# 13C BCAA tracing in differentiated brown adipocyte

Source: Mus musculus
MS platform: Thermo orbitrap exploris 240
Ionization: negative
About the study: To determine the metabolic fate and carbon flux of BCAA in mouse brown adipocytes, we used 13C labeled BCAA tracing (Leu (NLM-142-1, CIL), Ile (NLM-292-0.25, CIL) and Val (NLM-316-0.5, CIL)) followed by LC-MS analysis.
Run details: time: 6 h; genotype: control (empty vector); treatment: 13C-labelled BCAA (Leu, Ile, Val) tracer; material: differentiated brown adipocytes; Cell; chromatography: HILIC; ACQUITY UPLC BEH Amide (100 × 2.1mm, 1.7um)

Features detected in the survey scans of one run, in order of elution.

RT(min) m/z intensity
3.85 132.029 1.1e5
3.85 124.984 8.4e4
3.85 450.299 7.9e4
3.87 274.070 2.6e5
3.87 255.047 7.5e4
3.88 582.378 8.6e5
3.88 111.020 5.0e5
3.88 585.353 1.6e5
3.88 558.334 1.5e5
3.88 521.261 9.8e4
3.88 199.049 8.3e4
3.88 499.279 7.9e4
3.90 193.110 3.2e5
3.90 117.010 1.0e5
3.90 284.062 1.0e5
3.90 556.318 9.3e4
3.90 178.118 7.3e4
3.90 334.224 7.0e4
3.91 580.363 4.7e5
3.91 568.363 2.7e5
3.91 139.985 2.2e5
3.91 422.268 1.4e5
3.91 224.962 1.2e5
3.91 583.337 9.2e4
3.91 352.130 7.0e4
3.92 474.076 1.2e5
3.92 566.347 1.0e5
3.92 100.021 7.1e4
3.94 557.321 4.7e5
3.94 176.039 4.3e5
3.94 179.038 9.8e4
3.94 412.157 8.6e4
3.95 530.302 5.0e5
3.95 167.837 2.5e5
3.95 286.051 1.7e5
3.95 283.051 1.4e5
3.95 319.028 1.3e5
3.95 171.832 9.1e4
3.95 257.044 8.6e4
3.97 552.331 8.3e5
3.97 202.085 1.6e5
3.97 342.130 1.4e5
3.97 528.287 1.4e5
3.97 555.306 1.4e5
3.97 500.278 9.2e4
3.98 540.331 5.2e5
3.98 480.310 4.2e5
3.98 543.305 1.2e5
3.99 478.294 7.9e5
3.99 116.007 7.7e5
3.99 117.010 4.4e5
3.99 190.054 2.7e5
3.99 466.294 2.6e5
3.99 540.367 8.0e4
3.99 563.272 7.1e4
4.01 122.073 1.0e6
4.01 117.056 2.2e5
4.01 177.999 8.6e4
4.02 464.278 1.2e5
4.02 526.315 1.1e5
4.03 452.278 9.1e5
4.03 537.256 8.5e4
4.03 133.051 7.2e4
4.05 450.263 7.8e5
4.05 485.092 2.3e5
4.05 191.050 7.6e4
4.05 535.240 7.4e4
4.06 103.031 2.7e5
4.06 104.034 1.7e5
4.06 215.033 9.5e4
4.06 438.263 8.6e4
4.08 224.068 2.4e5
4.08 438.299 1.2e5
4.08 119.017 7.2e4
4.09 197.043 5.3e5
4.09 211.947 3.6e5
4.09 298.070 1.8e5
4.09 235.182 1.4e5
4.09 206.975 7.2e4
4.10 223.082 2.6e5
4.12 325.089 6.3e5
4.12 181.000 8.7e4
4.15 151.026 4.0e5
4.15 116.973 8.0e4
4.15 214.022 7.0e4
4.16 110.976 5.7e5
4.16 448.307 7.0e4
4.17 80.965 6.5e5
4.17 165.943 2.4e5
4.17 195.953 2.3e5
4.17 226.083 1.9e5
4.17 258.056 1.2e5
4.17 286.105 1.2e5
4.17 321.051 8.9e4
4.17 190.859 8.3e4
4.19 101.024 1.1e6
4.19 144.030 8.1e4
4.20 92.928 2.8e5
4.22 164.021 1.4e5
4.23 192.959 8.4e4
4.25 488.092 1.2e5
4.25 256.079 7.3e4
4.26 272.035 9.5e4
4.27 132.029 1.2e5
4.27 285.119 9.1e4
4.27 202.074 9.0e4
4.29 122.073 1.9e5
4.30 182.930 5.7e5
4.30 303.050 3.7e5
4.30 330.069 2.2e5
4.30 155.911 1.6e5
4.30 261.075 1.5e5
4.30 165.837 1.1e5
4.30 157.908 1.0e5
4.30 216.981 8.0e4
4.30 170.833 7.4e4
4.30 171.889 7.3e4
4.30 325.032 7.0e4
4.32 163.061 1.1e5
4.33 217.003 7.0e5
4.33 219.978 9.4e4
4.33 349.076 8.8e4
4.33 283.029 8.4e4
4.33 299.006 7.9e4
4.34 172.958 1.4e5
4.34 203.023 8.6e4
4.34 174.992 7.0e4
4.36 176.981 7.7e4
4.39 253.033 2.0e5
4.40 203.074 6.3e5
4.40 119.947 3.3e5
4.40 134.895 2.0e5
4.40 225.927 2.0e5
4.41 94.925 1.5e5
4.41 331.033 8.4e4
4.41 641.091 7.9e4
4.43 203.087 9.6e5
4.43 307.035 4.5e5
4.43 190.052 4.2e5
4.43 217.012 3.3e5
4.43 787.284 3.2e5
4.43 433.144 3.0e5
4.43 291.058 2.9e5
4.43 174.002 2.5e5
4.43 243.968 2.4e5
4.43 287.990 1.5e5
4.43 272.020 1.3e5
4.44 203.086 8.5e5
4.44 71.014 5.3e5
4.44 115.021 4.3e5
4.44 512.336 2.1e5
4.44 198.908 1.1e5
4.44 146.983 1.1e5
4.44 263.060 1.0e5
4.44 192.998 1.0e5
4.44 115.003 9.2e4
4.44 389.037 8.1e4
4.44 125.001 7.4e4
4.46 182.930 9.2e5
4.46 293.034 7.9e5
4.46 189.058 7.4e5
4.46 171.028 5.4e5
4.46 288.986 4.7e5
4.46 184.927 3.1e5
4.46 165.837 2.7e5
4.46 114.020 1.7e5
4.46 270.976 1.6e5
4.46 488.092 1.6e5
4.46 298.070 1.6e5
4.46 114.024 1.4e5
4.46 171.832 9.7e4
4.46 187.032 9.2e4
4.46 125.900 8.0e4
4.47 277.024 2.4e5
4.47 188.061 1.7e5
4.47 224.079 1.3e5
4.49 247.014 2.6e5
4.49 261.047 2.0e5
4.49 100.031 1.1e5
4.50 231.036 1.7e5
4.50 255.047 9.0e4
4.52 103.040 1.1e5
4.54 116.007 5.5e5
4.54 117.010 3.1e5
4.54 244.026 2.1e5
4.54 189.971 1.6e5
4.54 165.982 1.6e5
4.54 124.984 1.6e5
4.54 251.075 1.3e5
4.54 176.002 9.7e4
4.54 127.001 8.9e4
4.54 213.052 8.0e4
4.56 216.990 2.8e5
4.56 214.016 2.5e5
4.56 274.024 9.8e4
4.56 287.014 9.5e4
4.56 290.002 9.4e4
4.56 266.090 9.4e4
4.56 257.034 9.1e4
4.60 284.063 3.7e5
4.60 103.031 1.6e5
4.62 76.040 1.1e6
4.62 205.071 6.2e5
4.62 98.025 5.4e5
4.62 106.050 4.8e5
4.62 204.075 1.7e5
4.62 257.044 1.7e5
4.62 201.058 1.2e5
4.62 167.049 1.1e5
4.64 296.074 9.8e4
4.64 273.066 9.7e4
4.64 336.062 7.9e4
4.67 526.166 4.0e5
4.67 102.028 1.0e5
4.67 281.060 8.8e4
4.67 129.031 8.2e4
4.68 299.006 1.1e5
4.68 599.321 1.1e5
4.68 127.001 8.3e4
4.69 597.305 2.4e5
4.69 189.049 1.3e5
4.69 202.070 8.9e4
4.69 167.049 8.0e4
4.72 242.078 2.5e5
4.72 202.085 1.3e5
4.74 217.003 1.0e6
4.74 179.038 9.8e4
4.75 243.062 3.7e5
4.75 306.058 1.1e5
4.75 571.290 1.1e5
4.76 190.072 1.5e5
4.76 569.274 9.4e4
4.78 119.947 3.7e5
4.78 92.928 1.9e5
4.78 163.840 1.8e5
4.78 170.024 1.7e5
4.78 165.837 1.6e5
4.78 96.970 1.5e5
4.78 192.959 1.3e5
4.78 94.925 1.3e5
4.78 182.930 1.2e5
4.78 170.833 1.1e5
4.78 167.837 1.0e5
4.78 341.032 1.0e5
4.78 176.981 9.8e4
4.78 169.834 9.5e4
4.78 162.839 8.2e4
4.78 291.086 7.5e4
4.82 88.004 1.5e5
4.83 305.056 2.9e5
4.83 368.051 1.7e5
4.83 194.906 1.4e5
4.85 115.004 1.1e6
4.85 99.006 1.1e5
4.85 143.991 8.4e4
4.89 179.038 1.1e5
4.89 116.973 1.0e5
4.90 197.043 6.2e5
4.90 322.053 7.2e4
4.93 341.083 1.3e5
4.95 190.072 4.6e5
4.95 209.949 3.6e5
4.95 202.070 1.1e5
4.95 526.166 7.6e4
4.96 147.045 8.6e5
4.96 163.072 5.8e5
4.96 87.020 5.7e5
4.96 160.062 2.4e5
4.96 322.061 2.2e5
4.96 150.016 2.1e5
4.96 306.084 1.9e5
4.96 273.067 1.6e5
4.96 165.069 1.6e5
4.96 204.064 1.6e5
4.96 224.068 1.2e5
4.96 222.030 1.2e5
4.96 260.059 1.1e5
4.96 275.035 9.9e4
4.96 262.049 9.7e4
4.96 103.004 9.7e4
4.96 411.141 9.4e4
4.96 427.119 8.8e4
4.96 286.051 8.1e4
4.96 189.058 7.9e4
4.96 122.997 6.9e4
4.97 303.097 5.7e5
4.97 246.075 5.4e5
4.97 285.086 4.2e5
4.97 261.041 3.5e5
4.97 114.936 2.5e5
4.97 294.040 2.3e5
4.97 324.051 2.0e5
4.97 288.060 1.9e5
4.97 351.132 1.7e5
4.97 179.038 1.6e5
4.97 390.143 1.6e5
4.97 336.062 1.5e5
4.97 344.135 1.5e5
4.97 429.154 1.5e5
4.97 116.935 1.3e5
4.97 213.052 1.2e5
4.97 249.049 1.1e5
4.97 309.043 9.8e4
4.97 263.038 9.6e4
4.97 254.125 8.8e4
4.97 202.067 8.6e4
4.97 195.041 8.6e4
4.97 170.109 8.5e4
4.97 154.089 8.5e4
4.97 398.124 7.3e4
4.97 256.094 7.0e4
4.99 283.078 8.7e5
4.99 202.082 6.8e5
4.99 202.072 3.1e5
4.99 202.088 1.6e5
4.99 135.051 1.0e5
4.99 301.060 8.6e4
5.01 256.060 3.0e5
5.03 187.042 5.7e5
5.03 258.056 2.0e5
5.03 208.935 1.9e5
5.03 201.088 1.5e5
5.03 170.833 1.1e5
5.03 134.895 1.0e5
5.03 210.932 9.7e4
5.06 218.111 8.8e5
5.06 383.130 6.5e5
5.06 130.051 6.5e5
5.06 163.072 5.5e5
5.06 285.094 4.6e5
5.06 278.119 3.3e5
5.06 356.111 1.9e5
5.06 371.190 1.7e5
5.06 86.025 1.7e5
5.06 234.085 1.5e5
5.06 194.066 1.2e5
5.06 136.112 1.2e5
5.06 176.100 1.1e5
5.06 376.100 1.0e5
5.06 300.114 9.8e4
5.06 274.143 9.6e4
5.06 321.051 9.6e4
5.06 235.954 9.5e4
5.06 119.017 9.3e4
5.06 323.169 9.0e4
5.06 396.150 7.9e4
5.06 94.981 7.2e4
5.06 143.035 7.2e4
5.06 288.077 7.0e4
5.07 279.084 6.9e5
5.07 179.056 6.8e5
5.07 282.085 5.5e5
5.07 123.902 5.2e5
5.07 294.097 4.7e5
5.07 136.111 3.3e5
5.07 316.171 3.1e5
5.07 146.046 3.0e5
5.07 295.204 2.6e5
5.07 232.095 2.3e5
5.07 355.212 1.9e5
5.07 144.030 1.8e5
5.07 293.176 1.8e5
5.07 138.112 1.7e5
5.07 172.958 1.7e5
5.07 258.075 1.7e5
5.07 179.038 1.7e5
5.07 276.066 1.3e5
5.07 221.085 1.1e5
5.07 345.080 1.1e5
5.07 227.067 1.1e5
5.07 147.947 1.1e5
5.07 222.098 1.0e5
5.07 212.091 1.0e5
5.07 263.062 1.0e5
5.07 318.061 1.0e5
5.07 212.835 9.6e4
5.07 252.065 9.4e4
5.07 127.897 9.3e4
5.07 146.028 9.1e4
5.07 134.865 7.1e4
5.08 209.949 2.2e5
5.08 161.009 1.4e5
5.08 113.024 1.0e5
5.08 254.075 9.7e4
5.10 128.035 9.6e4
5.11 327.141 3.4e5
5.11 175.072 1.2e5
5.12 160.062 4.3e5
5.12 88.040 3.3e5
5.12 202.074 3.2e5
5.14 486.231 5.8e5
5.14 398.167 5.5e5
5.14 203.074 5.2e5
5.14 202.070 4.4e5
5.14 218.094 4.0e5
5.14 376.092 2.8e5
5.14 202.089 2.1e5
5.14 257.081 1.5e5
5.14 406.152 1.2e5
5.14 379.172 1.2e5
